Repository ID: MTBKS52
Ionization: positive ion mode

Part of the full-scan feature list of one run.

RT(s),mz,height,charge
328,659.201,3.3e1,-
328,112.021,2.5e1,-
328,241.891,1.1e1,-
329,744.222,5.3e1,-
330,158.001,1.5e1,-
330,171.993,1.4e1,-
330,112.959,1.3e1,-
330,159.965,1.1e1,-
331,111.021,5.3e1,-
331,331.085,3.9e1,-
331,746.220,3.6e1,-
331,139.021,9.1e0,-
331,137.990,8.1e0,-
331,102.017,7.7e0,-
332,495.148,1.7e1,-
332,169.983,1.5e1,-
332,117.940,7.8e0,-
332,746.207,3.3e1,-
332,177.050,9.9e0,-
333,117.962,7.2e0,-
334,715.194,2.8e1,-
334,241.881,9.1e0,-
334,433.251,3.4e1,-
334,186.964,3.3e1,-
334,111.521,8.1e0,-
335,113.964,5.1e1,-
336,130.011,1.1e1,-
336,156.968,9.1e0,-
337,186.959,4.0e1,-
337,114.970,9.1e0,-
338,720.223,1.8e1,-
338,111.982,1.8e1,-
338,719.230,4.6e1,-
338,171.994,1.0e1,-
339,563.282,1.0e1,-
339,111.022,5.9e1,-
339,599.315,3.6e1,-
339,182.975,1.2e1,-
339,600.330,1.2e1,-
339,102.012,8.1e0,-
340,145.940,1.5e1,-
340,769.194,9.1e0,-
341,804.222,7.5e0,-
341,110.019,2.1e1,-
341,236.943,1.1e1,-
341,143.958,1.1e1,-
341,241.890,9.8e0,-
342,671.209,7.1e0,-
343,579.151,2.3e1,-
343,112.016,2.7e1,-
343,493.148,1.6e1,-
343,139.990,1.3e1,-
344,186.962,4.4e1,-
344,111.989,2.5e1,-
345,169.978,1.7e1,-
346,213.154,5.0e1,-
346,156.970,1.3e1,-
347,412.049,3.0e1,-
348,139.021,1.0e1,-
349,579.141,5.8e1,-
349,115.967,1.9e1,-
349,145.937,1.2e1,-
349,659.167,1.1e1,-
349,185.983,1.2e1,-
350,177.055,8.1e0,-
351,114.971,1.9e1,-
351,219.102,9.1e0,-
352,1310.435,1.2e1,-
352,210.019,1.1e1,-
353,115.967,1.5e1,-
353,145.932,1.4e1,-
353,137.986,1.0e1,-
354,112.018,3.6e1,-
354,121.028,1.7e1,-
354,102.017,9.1e0,-
354,237.960,3.6e1,-
354,139.038,3.1e1,-
356,171.997,1.6e1,-
357,689.216,1.3e1,-
357,185.982,1.1e1,-
357,1465.696,1.4e1,-
358,169.980,1.2e1,-
358,154.997,2.4e1,-
360,130.007,1.2e1,-
361,186.962,4.3e1,-
361,159.965,2.1e1,-
361,115.970,1.2e1,-
362,699.201,3.0e1,-
363,130.971,5.5e1,-
363,631.172,1.4e1,-
363,117.936,1.3e1,-
363,171.991,1.2e1,-
363,100.511,2.0e1,-
364,158.004,1.5e1,-
364,659.210,5.5e1,-
364,112.015,2.4e1,-
365,112.961,1.0e1,-
366,111.985,2.4e1,-
366,527.164,1.4e1,-
366,186.961,4.1e1,-
367,154.997,2.2e1,-
367,115.970,1.6e1,-
368,111.521,1.3e1,-
368,102.014,8.1e0,-
368,110.018,2.2e1,-
368,145.930,1.3e1,-
369,169.981,2.2e1,-
369,149.958,9.1e0,-
369,130.009,8.1e0,-
371,158.006,1.8e1,-
371,201.016,1.2e1,-
372,114.976,1.4e1,-
372,111.522,1.2e1,-
372,112.955,1.1e1,-
373,1461.198,1.2e1,-
374,643.171,9.1e0,-
374,659.213,1.7e1,-
375,110.021,2.1e1,-
375,128.955,6.0e1,-
376,154.999,2.5e1,-
376,111.989,1.8e1,-
376,130.012,1.5e1,-
377,197.156,1.3e1,-
377,509.157,1.2e1,-
377,117.938,7.5e0,-
378,156.962,9.1e0,-
379,430.137,4.8e1,-
379,283.239,9.1e0,-
379,186.958,4.3e1,-
380,258.892,9.1e0,-
380,669.192,2.1e1,-
381,102.093,2.0e1,-
382,117.964,9.2e0,-
382,111.983,2.3e1,-
382,115.968,2.1e1,-
383,442.283,1.4e1,-
383,112.959,1.9e1,-
383,169.977,1.7e1,-
383,281.238,1.4e1,-
383,130.011,1.4e1,-
384,559.177,2.0e1,-
384,874.191,2.0e1,-
384,177.056,2.0e1,-
385,802.239,1.8e1,-
385,117.935,8.9e0,-
385,760.235,9.1e0,-
386,112.969,7.3e0,-
387,730.214,1.4e1,-
387,185.985,8.1e0,-
388,419.106,3.2e1,-
388,111.986,3.1e1,-
388,159.965,1.2e1,-
389,117.967,8.1e0,-
389,420.105,1.0e1,-
391,112.958,2.1e1,-
391,182.988,1.3e1,-
391,114.966,1.0e1,-
393,110.017,2.3e1,-
393,100.509,1.9e1,-
393,169.978,1.8e1,-
394,241.892,1.3e1,-
394,102.014,1.0e1,-
394,111.519,1.0e1,-
395,186.961,4.5e1,-
395,149.954,1.0e1,-
396,102.095,1.5e1,-
397,111.984,2.4e1,-
397,800.306,1.3e1,-
397,156.969,1.3e1,-
397,549.307,3.1e1,-
397,115.968,1.9e1,-
397,143.961,1.8e1,-
397,567.326,1.8e1,-
398,130.006,1.1e1,-
398,301.251,1.3e1,-
398,764.417,1.2e1,-
399,145.934,1.1e1,-
400,137.985,1.5e1,-
400,100.511,2.1e1,-
400,111.987,2.0e1,-
401,186.959,4.2e1,-
401,112.958,1.5e1,-
402,102.011,1.0e1,-
404,143.962,1.0e1,-
405,124.967,8.1e0,-
405,149.026,8.1e0,-
405,236.943,1.2e1,-
406,156.968,1.3e1,-
406,149.954,9.1e0,-
406,111.985,2.6e1,-
409,158.002,1.6e1,-
409,186.959,4.8e1,-
409,159.967,1.8e1,-
410,115.965,2.3e1,-
411,145.932,1.5e1,-
411,139.988,1.4e1,-
412,142.964,1.3e1,-
412,117.933,9.1e0,-
414,201.011,1.5e1,-
415,102.017,1.0e1,-
415,115.967,2.3e1,-
415,241.882,1.2e1,-
416,126.958,8.1e0,-
417,113.015,1.0e1,-
418,185.994,8.1e0,-
419,169.980,2.3e1,-
419,102.096,1.7e1,-
419,117.967,8.1e0,-
420,201.011,1.2e1,-
420,114.969,1.6e1,-
421,110.019,2.6e1,-
421,139.990,1.8e1,-
421,112.017,3.7e1,-
421,102.094,2.1e1,-
422,186.964,5.1e1,-
423,117.950,1.4e1,-
426,112.961,1.6e1,-
426,114.974,1.6e1,-
426,115.964,1.8e1,-
426,111.525,1.1e1,-
427,130.003,1.0e1,-
428,143.952,9.6e0,-
428,383.156,5.1e1,-
428,149.134,4.4e1,-
428,133.103,1.2e1,-
429,374.298,4.4e1,-
429,382.151,1.0e1,-
430,307.095,3.1e1,-
430,117.959,8.2e0,-
430,266.068,4.9e1,-
430,360.284,2.7e1,-
430,714.380,1.5e1,-
430,505.364,9.5e0,-
431,362.134,1.2e1,-
431,111.984,2.9e1,-
431,110.022,2.1e1,-
432,365.146,3.6e1,-
433,498.159,1.3e1,-
434,115.967,2.9e1,-
435,186.964,4.0e1,-
435,102.092,1.9e1,-
435,111.521,1.3e1,-
435,258.893,1.1e1,-
435,112.519,8.1e0,-
436,139.995,1.1e1,-
437,201.010,1.3e1,-
437,117.964,1.1e1,-
437,130.006,1.1e1,-
437,114.969,1.0e1,-
438,110.019,2.5e1,-
438,169.983,1.8e1,-
439,142.970,9.1e0,-
441,258.890,1.2e1,-
441,158.009,1.6e1,-
441,241.890,1.5e1,-
443,145.935,1.5e1,-
443,184.987,1.2e1,-
443,114.971,1.3e1,-
444,111.987,3.2e1,-
446,143.967,1.3e1,-
446,115.966,2.4e1,-
447,139.993,1.2e1,-
448,113.013,1.0e1,-
449,156.966,1.3e1,-
449,241.884,1.8e1,-
449,114.976,1.1e1,-
450,186.959,4.2e1,-
450,283.064,1.3e1,-
450,111.518,1.1e1,-
451,100.510,2.0e1,-
451,143.963,1.6e1,-
452,147.118,2.7e1,-
452,112.961,1.9e1,-
453,165.131,2.9e1,-
453,159.121,2.4e1,-
453,158.007,1.5e1,-
453,386.169,1.5e1,-
454,182.986,1.3e1,-
454,171.996,1.2e1,-
454,307.093,6.0e1,-
454,149.134,5.5e1,-
454,362.300,2.5e1,-
454,213.153,2.3e1,-
454,135.120,1.5e1,-
454,171.104,9.1e0,-
455,115.967,2.1e1,-
455,384.170,8.1e0,-
456,387.170,3.2e1,-
456,196.145,1.6e1,-
456,425.192,8.1e0,-
456,385.170,4.8e1,-
456,362.293,1.8e1,-
456,251.081,9.1e0,-
457,715.409,5.9e1,-
457,266.069,5.8e1,-
457,307.090,5.9e1,-
457,186.963,4.1e1,-
457,278.226,2.5e1,-
457,159.122,2.3e1,-
457,139.992,1.5e1,-
457,169.977,1.3e1,-
457,201.004,1.1e1,-
458,296.235,3.7e1,-
458,213.149,2.0e1,-
458,139.021,9.1e0,-
458,596.335,9.8e0,-
459,601.333,2.0e1,-
459,369.020,7.6e0,-
460,141.963,6.0e1,-
460,105.073,1.4e1,-
460,602.328,7.6e0,-
460,239.070,2.7e1,-
460,121.103,1.7e1,-
460,143.956,9.1e0,-
461,198.157,1.9e1,-
461,137.136,2.6e1,-
461,159.969,1.5e1,-
462,267.119,2.0e1,-
462,272.092,1.8e1,-
462,115.076,9.1e0,-
462,180.149,6.0e1,-
462,128.951,4.9e1,-
462,536.162,1.3e1,-
462,114.971,1.3e1,-
463,135.116,3.0e1,-
463,273.082,3.0e1,-
463,133.104,2.6e1,-
463,749.322,1.9e1,-
463,111.989,1.7e1,-
463,158.007,1.4e1,-
463,162.139,4.1e1,-
463,236.071,8.3e0,-
464,137.132,3.0e1,-
464,237.146,1.9e1,-
464,309.111,1.3e1,-
464,123.084,1.3e1,-
464,112.521,1.0e1,-
465,371.023,8.1e0,-
466,154.999,2.7e1,-
466,102.093,2.0e1,-
466,142.965,8.1e0,-
466,186.961,4.5e1,-
466,115.964,1.8e1,-
466,145.936,1.5e1,-
467,128.954,5.1e1,-
467,100.009,8.1e0,-
467,201.009,1.3e1,-
468,140.996,1.0e1,-
468,115.970,2.2e1,-
469,145.932,1.4e1,-
469,171.996,1.8e1,-
470,139.991,1.9e1,-
470,158.002,1.4e1,-
470,467.289,1.3e1,-
470,303.885,1.0e1,-
471,241.885,1.2e1,-
472,110.020,3.2e1,-
472,111.520,1.3e1,-
472,114.972,1.6e1,-
472,117.962,1.1e1,-
473,682.281,1.5e1,-
473,171.992,1.5e1,-
473,113.018,1.0e1,-
473,128.956,5.9e1,-
473,159.966,1.5e1,-
474,607.323,1.8e1,-
474,679.272,1.2e1,-
474,143.957,1.2e1,-
474,112.519,9.7e0,-
475,568.326,3.5e1,-
475,257.234,3.0e1,-
475,641.245,1.6e1,-
475,147.968,9.2e0,-
475,302.261,2.0e1,-
475,312.121,8.7e0,-
475,249.060,8.1e0,-
476,680.265,1.5e1,-
476,529.271,7.2e0,-
476,186.961,5.3e1,-
477,283.245,2.4e1,-
477,505.286,1.6e1,-
477,602.366,1.4e1,-
477,565.305,8.1e0,-
478,680.280,1.9e1,-
478,679.287,1.7e1,-
478,1461.511,1.1e1,-
479,102.090,1.5e1,-
480,301.258,4.6e1,-
480,639.243,4.1e1,-
480,139.992,1.8e1,-
480,532.302,1.6e1,-
480,313.279,8.1e0,-
481,143.962,1.8e1,-
481,111.522,1.7e1,-
481,130.011,8.1e0,-
481,111.985,2.6e1,-
481,169.985,2.0e1,-
481,112.519,1.0e1,-
483,158.003,1.5e1,-
484,236.946,9.1e0,-
